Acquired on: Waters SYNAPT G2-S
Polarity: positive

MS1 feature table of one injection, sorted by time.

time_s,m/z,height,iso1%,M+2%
3,171.146,4.2e2,-,-
5,192.942,2.1e2,-,-
7,194.116,2.9e2,-,-
7,214.914,3.4e2,-,-
8,133.926,2.7e2,-,-
9,142.964,3.2e2,-,-
10,125.986,2.6e2,-,-
10,102.012,3.2e2,-,-
10,115.956,2.9e2,-,-
10,133.928,2.7e2,-,-
10,192.939,2.2e2,-,-
10,125.984,2.7e2,-,-
11,214.914,2.3e2,-,-
11,126.971,2.8e2,-,-
12,133.925,2.7e2,-,-
12,72.937,2.2e2,-,-
13,72.937,2.6e2,-,-
13,139.985,2.3e2,-,-
14,230.886,2.4e2,-,-
16,171.148,3.5e2,-,-
16,139.988,2.4e2,-,-
16,133.927,2.9e2,-,-
16,142.965,3.3e2,-,-
16,311.076,2.1e2,-,-
16,104.007,3.8e2,-,-
17,126.970,3.0e2,-,-
17,141.982,2.5e2,-,-
18,319.949,2.6e2,-,-
18,102.012,2.4e2,-,-
18,172.975,2.1e2,-,-
18,139.986,3.7e2,-,-
19,116.975,2.9e2,-,-
19,72.936,2.1e2,-,-
19,102.012,2.8e2,-,-
22,126.971,4.0e2,-,-
23,125.986,3.3e2,-,-
23,142.961,2.2e2,-,-
23,187.124,2.3e2,-,-
24,171.147,3.6e2,-,-
24,230.887,2.3e2,-,-
